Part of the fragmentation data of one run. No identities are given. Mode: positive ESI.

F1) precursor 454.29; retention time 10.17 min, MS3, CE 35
225.103=561, 226.173=782, 255.983=101, 292.068=47, 436.261=1000

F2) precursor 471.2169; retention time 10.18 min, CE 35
225.072=445, 435.249=660, 453.249=1000

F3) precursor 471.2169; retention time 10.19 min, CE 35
147.046=48, 225.093=236, 226.166=291, 435.364=111, 436.352=738, 453.210=211, 454.274=1000

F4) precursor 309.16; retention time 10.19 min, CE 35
158.919=42, 225.104=180, 273.207=292, 291.171=1000

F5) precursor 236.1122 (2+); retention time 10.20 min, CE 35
101.119=56, 144.861=157, 147.095=54, 177.328=71, 190.219=86, 205.987=98, 217.739=432, 226.734=361, 227.745=63, 229.860=41, 254.308=221, 258.697=334, 309.171=1000

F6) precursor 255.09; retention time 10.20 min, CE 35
189.063=69, 216.158=109, 224.974=1000, 237.296=122, 246.137=575

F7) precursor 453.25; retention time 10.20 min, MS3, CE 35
225.191=1000, 255.052=55, 273.136=41, 435.204=701, 436.400=46

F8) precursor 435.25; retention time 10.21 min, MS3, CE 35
128.003=46, 225.188=1000, 255.110=117, 273.130=120, 417.276=46, 418.318=86

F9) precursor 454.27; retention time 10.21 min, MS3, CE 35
225.117=502, 226.169=833, 256.156=52, 274.395=73, 436.235=1000

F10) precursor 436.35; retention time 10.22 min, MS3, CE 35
127.941=95, 129.207=109, 165.252=87, 180.302=54, 225.129=766, 226.100=1000, 256.295=106, 274.185=147, 275.441=118, 352.467=75, 390.243=45, 392.293=112, 418.319=69, 419.471=209

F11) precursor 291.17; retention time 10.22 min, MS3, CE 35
128.056=47, 129.910=46, 210.206=52, 225.176=1000, 255.186=72, 273.125=716

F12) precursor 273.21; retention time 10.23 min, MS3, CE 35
83.887=70, 110.034=57, 127.919=651, 130.139=50, 180.991=44, 195.025=72, 213.341=140, 225.165=1000, 237.226=221, 255.248=207, 256.212=227

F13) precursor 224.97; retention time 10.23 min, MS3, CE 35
127.899=174, 189.091=217, 194.587=729, 195.526=643, 207.725=169, 216.241=1000

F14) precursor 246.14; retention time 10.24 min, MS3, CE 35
127.861=191, 146.078=45, 146.901=67, 165.135=48, 174.759=121, 180.575=117, 207.118=41, 209.277=58, 213.895=70, 216.133=46, 222.099=288, 224.662=671, 225.753=203, 230.464=96, 231.460=177, 237.301=1000, 238.210=207

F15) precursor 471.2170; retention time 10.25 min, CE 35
225.101=376, 255.124=62, 435.301=604, 453.321=1000

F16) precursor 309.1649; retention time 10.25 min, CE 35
159.038=69, 225.108=176, 273.209=316, 291.202=1000

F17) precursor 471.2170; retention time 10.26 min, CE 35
225.158=204, 226.221=215, 256.199=51, 435.289=52, 436.280=608, 453.498=150, 454.396=1000

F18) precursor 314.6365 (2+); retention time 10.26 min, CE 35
144.869=91, 162.907=70, 206.767=140, 215.682=114, 224.610=352, 233.557=408, 272.865=84, 284.905=91, 294.249=67, 296.597=262, 297.308=78, 304.293=199, 305.515=1000, 361.807=74, 412.445=145, 427.366=94, 448.327=788, 466.395=505

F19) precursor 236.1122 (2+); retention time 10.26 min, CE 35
96.744=42, 126.779=57, 144.688=122, 162.796=66, 178.841=86, 180.190=59, 189.649=70, 194.883=59, 205.239=192, 212.967=142, 221.186=55, 226.875=670, 253.886=60, 309.295=1000, 349.852=49

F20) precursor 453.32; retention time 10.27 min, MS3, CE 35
147.021=80, 225.174=1000, 255.254=115, 273.297=81, 291.112=60, 435.279=908

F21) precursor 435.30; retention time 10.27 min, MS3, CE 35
127.935=46, 225.153=1000, 237.381=42, 255.082=146, 273.127=272, 417.286=46, 418.248=49

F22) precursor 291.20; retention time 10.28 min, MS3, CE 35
129.985=66, 147.128=62, 210.143=49, 225.122=1000, 255.147=62, 273.141=783

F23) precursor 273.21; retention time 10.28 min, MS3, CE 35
83.920=43, 128.130=155, 225.158=1000, 227.066=81, 255.116=111, 256.258=87

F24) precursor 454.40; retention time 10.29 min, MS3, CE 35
148.000=52, 225.114=304, 226.146=644, 255.101=45, 256.088=60, 273.223=61, 436.203=1000

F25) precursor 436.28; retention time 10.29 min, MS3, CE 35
127.898=89, 195.318=52, 207.250=43, 209.124=63, 225.131=584, 226.175=1000, 238.200=67, 255.089=49, 256.069=194, 273.350=92, 274.306=147, 418.373=65, 419.282=145, 427.746=65

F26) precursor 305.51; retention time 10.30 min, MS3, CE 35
144.644=316, 162.768=167, 178.805=238, 191.544=779, 215.372=1000, 222.802=165, 224.675=251, 245.055=288, 275.109=191, 283.703=191, 295.559=348, 296.226=462

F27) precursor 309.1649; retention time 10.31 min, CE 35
159.089=110, 225.171=163, 273.158=267, 291.179=1000

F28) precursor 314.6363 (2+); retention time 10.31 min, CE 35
162.902=176, 191.762=62, 206.461=161, 224.541=391, 233.490=266, 281.200=40, 284.800=63, 296.213=165, 297.089=84, 302.904=41, 304.345=46, 305.438=1000, 411.874=65, 412.628=45, 430.406=92, 448.453=847, 466.460=487

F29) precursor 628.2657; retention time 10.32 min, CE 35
243.087=96, 285.120=91, 304.333=74, 346.259=253, 382.229=42, 394.254=71, 412.283=380, 430.270=353, 466.352=85, 481.413=47, 533.336=165, 575.328=65, 592.351=145, 593.402=84, 610.352=1000, 611.332=60

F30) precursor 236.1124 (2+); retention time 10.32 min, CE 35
123.799=63, 144.954=78, 159.103=88, 162.922=217, 172.857=67, 177.104=78, 179.054=211, 180.096=297, 188.533=91, 189.969=128, 194.960=194, 208.147=123, 218.205=99, 221.127=75, 226.748=595, 308.264=52, 309.229=1000, 357.985=104

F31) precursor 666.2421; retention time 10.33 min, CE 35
306.080=40, 324.108=48, 402.270=112, 420.281=55, 432.267=151, 450.298=81, 468.316=461, 486.331=69, 612.346=163, 630.239=1000, 648.195=758

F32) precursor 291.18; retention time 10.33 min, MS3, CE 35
128.032=45, 130.067=56, 147.098=77, 210.067=46, 213.091=41, 225.085=1000, 255.263=65, 273.162=794

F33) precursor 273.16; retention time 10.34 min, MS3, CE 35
110.067=55, 128.102=153, 225.089=1000, 237.094=83, 243.156=42, 255.075=85, 256.241=101

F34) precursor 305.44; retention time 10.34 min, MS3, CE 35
224.839=1000

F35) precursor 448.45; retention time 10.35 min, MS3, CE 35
200.918=396, 243.292=698, 256.830=193, 260.247=597, 301.475=417, 353.425=144, 371.287=543, 412.137=1000, 430.317=805, 431.277=332

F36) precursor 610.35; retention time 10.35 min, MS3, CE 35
243.060=224, 285.289=80, 304.289=223, 316.289=160, 317.144=142, 371.572=83, 382.576=134, 389.451=112, 397.411=68, 412.375=362, 431.491=84, 448.356=123, 481.243=95, 490.121=63, 561.936=68, 574.144=77, 592.452=1000, 593.381=270

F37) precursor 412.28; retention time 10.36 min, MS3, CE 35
239.095=66, 272.445=81, 275.299=139, 294.388=197, 322.326=167, 335.353=140, 342.468=185, 352.426=46, 353.308=202, 382.367=1000, 394.407=666

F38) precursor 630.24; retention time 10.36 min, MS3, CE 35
240.090=70, 252.045=81, 270.208=60, 306.075=318, 402.278=451, 432.343=510, 450.302=350, 468.293=1000, 564.104=142, 594.102=110, 612.377=451

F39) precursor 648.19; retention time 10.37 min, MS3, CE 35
306.165=82, 324.229=90, 366.150=58, 402.215=120, 432.266=129, 450.233=100, 468.250=463, 486.352=136, 594.289=55, 612.234=182, 630.274=1000

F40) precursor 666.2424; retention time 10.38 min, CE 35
306.180=65, 324.131=47, 402.245=133, 420.235=54, 432.203=207, 450.196=82, 468.308=479, 486.314=127, 612.310=204, 629.750=74, 630.353=1000, 648.232=898

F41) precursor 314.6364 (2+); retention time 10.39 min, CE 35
126.902=72, 144.887=125, 162.886=141, 206.681=74, 215.618=134, 224.543=580, 233.591=254, 281.404=81, 287.599=49, 296.299=151, 297.222=54, 304.305=84, 305.496=1000, 308.988=64, 412.345=145, 430.279=87, 448.359=993, 466.375=500

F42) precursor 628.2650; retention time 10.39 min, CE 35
243.071=129, 285.202=72, 304.237=88, 346.224=191, 382.397=44, 394.299=59, 412.245=342, 430.331=433, 463.304=41, 466.321=49, 481.368=45, 533.329=191, 575.453=45, 592.426=146, 593.392=80, 610.329=1000, 611.411=56

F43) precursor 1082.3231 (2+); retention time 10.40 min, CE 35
506.391=156, 668.436=268, 677.515=219, 749.327=223, 758.294=224, 830.497=317, 839.285=250, 840.015=144, 911.322=288, 920.355=592, 921.040=139, 992.440=375, 1001.629=1000, 1052.443=156, 1950.480=427, 1970.967=776, 1974.658=130, 1988.201=120

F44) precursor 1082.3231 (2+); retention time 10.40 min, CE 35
587.477=139, 668.451=149, 749.465=251, 758.598=203, 830.614=180, 839.536=382, 911.791=219, 920.724=479, 992.645=203, 1001.640=1000, 1884.851=135, 1962.806=530, 1973.502=519, 1974.843=183, 1978.626=161, 1988.778=245, 1992.022=143, 1996.892=324

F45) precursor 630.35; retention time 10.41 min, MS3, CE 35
240.162=69, 270.185=112, 288.175=60, 306.209=247, 324.190=43, 402.328=445, 420.013=90, 432.265=397, 450.268=397, 468.237=1000, 564.366=69, 594.366=176, 611.785=54, 612.386=469

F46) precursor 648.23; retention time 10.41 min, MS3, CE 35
270.095=44, 305.965=76, 324.128=176, 402.083=132, 432.197=172, 450.240=143, 468.135=402, 612.118=201, 630.318=1000

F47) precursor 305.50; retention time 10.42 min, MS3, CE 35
215.515=1000, 238.081=702, 269.382=574

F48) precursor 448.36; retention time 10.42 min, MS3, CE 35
243.157=422, 279.392=230, 283.249=57, 285.332=189, 304.184=624, 371.188=291, 382.378=469, 395.515=109, 412.268=98, 430.316=1000, 431.370=397

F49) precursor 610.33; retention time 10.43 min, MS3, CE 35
243.182=57, 285.195=184, 287.036=168, 304.363=224, 382.527=79, 394.263=552, 412.160=495, 430.508=1000, 431.686=85, 435.532=142, 463.624=348, 592.299=642, 593.421=275

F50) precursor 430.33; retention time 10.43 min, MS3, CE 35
243.089=1000, 285.134=386, 386.231=283, 394.192=542, 412.567=263

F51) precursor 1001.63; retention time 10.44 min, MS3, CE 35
344.139=116, 434.346=349, 506.389=334, 515.356=584, 587.393=328, 596.352=270, 668.574=387, 677.760=821, 728.294=250, 749.585=582, 758.351=1000, 809.713=126, 830.434=199, 839.511=372, 911.382=865, 920.403=925, 959.482=128, 971.588=105

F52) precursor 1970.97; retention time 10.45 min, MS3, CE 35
1816.969=58, 1877.256=82, 1889.370=265, 1895.244=50, 1896.381=46, 1899.130=109, 1914.533=182, 1917.091=130, 1923.354=218, 1934.478=74, 1941.103=52, 1949.382=182, 1951.136=59, 1954.721=1000, 1956.489=47, 1958.130=46, 1964.241=74, 1966.124=188

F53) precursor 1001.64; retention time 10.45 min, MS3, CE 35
434.406=84, 506.365=128, 515.974=91, 587.306=481, 596.665=124, 677.480=232, 678.415=92, 749.692=438, 758.276=62, 758.878=152, 830.461=477, 839.468=459, 911.263=441, 911.972=269, 920.551=1000, 971.740=114

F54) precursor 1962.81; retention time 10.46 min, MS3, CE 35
1148.165=67, 1827.357=52, 1867.501=87, 1870.384=59, 1877.105=110, 1885.908=65, 1892.187=49, 1902.572=271, 1912.375=105, 1923.716=49, 1928.760=341, 1937.945=112, 1941.538=1000, 1943.057=83, 1948.776=132, 1954.977=45, 1957.152=49, 1960.079=138

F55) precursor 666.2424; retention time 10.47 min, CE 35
306.214=45, 402.189=176, 420.293=49, 432.226=180, 450.339=142, 468.285=467, 612.339=173, 630.348=1000, 648.276=901

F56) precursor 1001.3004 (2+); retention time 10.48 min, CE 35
515.278=200, 587.354=256, 596.201=170, 668.312=257, 677.307=143, 749.473=298, 758.345=384, 830.409=351, 839.452=516, 911.339=374, 920.569=926, 971.574=211, 1900.832=257, 1925.897=187, 1952.630=166, 1962.095=382, 1977.334=397, 1998.107=1000

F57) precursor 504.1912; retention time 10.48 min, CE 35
306.169=71, 324.197=98, 468.254=538, 486.325=1000

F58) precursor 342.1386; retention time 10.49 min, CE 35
324.222=1000

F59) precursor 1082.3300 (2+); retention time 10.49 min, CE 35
749.508=47, 1001.330=69, 1857.293=43, 1919.795=65, 1959.388=51, 1972.716=62, 1974.009=88, 1976.659=75, 1985.972=90, 1994.184=347, 1997.120=1000

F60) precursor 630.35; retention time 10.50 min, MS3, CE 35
288.411=153, 306.468=524, 334.114=162, 364.217=111, 396.315=170, 414.223=317, 420.241=511, 432.254=650, 468.276=1000, 564.386=295, 612.445=743

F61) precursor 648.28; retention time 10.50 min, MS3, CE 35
402.240=206, 420.312=112, 432.220=43, 450.152=92, 468.193=217, 594.107=42, 612.244=97, 630.220=1000

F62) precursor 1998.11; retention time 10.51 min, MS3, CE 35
1906.390=116, 1916.183=272, 1923.497=96, 1937.266=299, 1939.590=75, 1940.890=757, 1942.497=106, 1951.124=93, 1957.128=66, 1965.303=91, 1971.463=55, 1972.268=94, 1975.895=105, 1977.898=156, 1981.221=127, 1987.868=1000, 1991.837=57, 1993.930=57

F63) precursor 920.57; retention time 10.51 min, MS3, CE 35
302.364=53, 425.410=84, 434.253=170, 515.265=60, 587.295=276, 596.558=205, 668.393=207, 677.258=434, 677.859=280, 749.262=325, 750.067=86, 758.399=339, 759.141=143, 779.516=49, 830.387=615, 839.450=1000, 890.458=116

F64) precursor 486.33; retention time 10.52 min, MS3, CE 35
288.198=81, 306.199=264, 324.191=500, 408.285=42, 450.322=147, 468.242=1000

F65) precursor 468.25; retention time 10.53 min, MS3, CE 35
240.168=160, 270.237=52, 288.207=196, 306.198=1000, 402.190=196, 432.282=171, 450.148=470

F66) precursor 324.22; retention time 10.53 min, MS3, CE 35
98.946=58, 107.839=46, 125.950=525, 143.987=344, 145.114=184, 162.059=1000, 234.128=143, 246.141=167, 270.134=62, 288.104=300, 306.189=986

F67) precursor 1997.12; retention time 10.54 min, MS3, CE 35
1839.079=44, 1877.628=54, 1881.342=48, 1917.765=54, 1946.670=202, 1954.630=61, 1962.346=56, 1964.651=83, 1969.472=59, 1970.495=62, 1978.057=358, 1979.896=74, 1980.923=61, 1982.780=127, 1987.873=275, 1989.433=202, 1991.122=73, 1992.579=1000

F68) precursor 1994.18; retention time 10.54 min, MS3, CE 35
1768.458=185, 1817.329=186, 1866.084=223, 1913.378=627, 1919.997=1000, 1941.396=448, 1944.284=765, 1946.448=302, 1958.474=217, 1960.648=381, 1961.615=280, 1964.673=342, 1967.658=255, 1969.670=566, 1970.799=518, 1976.147=944, 1977.443=252, 1991.117=207

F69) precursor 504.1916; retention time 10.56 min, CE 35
306.182=88, 324.156=93, 450.297=58, 468.180=497, 486.188=1000

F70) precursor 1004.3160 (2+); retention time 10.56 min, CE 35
842.464=183, 914.659=299, 923.620=1000, 974.390=403, 974.998=247, 1832.476=159, 1901.239=172, 1921.305=166, 1933.905=168, 1952.362=444, 1953.240=157, 1953.933=141, 1968.598=252, 1970.557=429, 1981.552=332, 1989.242=440, 1990.489=189, 1993.339=148

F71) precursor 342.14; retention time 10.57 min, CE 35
324.115=1000

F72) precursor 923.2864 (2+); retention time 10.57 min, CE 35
509.408=63, 718.650=62, 752.288=59, 761.535=199, 786.574=88, 833.601=319, 842.648=1000, 854.753=66, 893.383=412, 894.144=243, 1157.643=73, 1175.400=68, 1337.550=145, 1481.599=57, 1661.566=113, 1823.692=221, 1824.763=220, 1842.794=68

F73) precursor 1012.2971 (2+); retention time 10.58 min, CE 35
1756.294=80, 1876.403=100, 1934.215=461, 1942.403=1000, 1955.034=61, 1966.839=58, 1976.955=212, 1978.264=65, 1982.838=109, 1984.970=142, 1985.823=186, 1988.189=180, 1992.130=193, 1992.879=258, 1994.570=106, 1996.449=322, 1997.345=415, 1999.668=197

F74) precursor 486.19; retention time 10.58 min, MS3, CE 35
288.218=78, 306.143=258, 324.244=308, 450.239=146, 468.271=1000

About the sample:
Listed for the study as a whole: food metagenome, blank sample
Instrument: LTQ-FT (Thermo Fisher Scientific)
This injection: food: Lactic acid bacteria beverages; organism: food metagenome
Dataset: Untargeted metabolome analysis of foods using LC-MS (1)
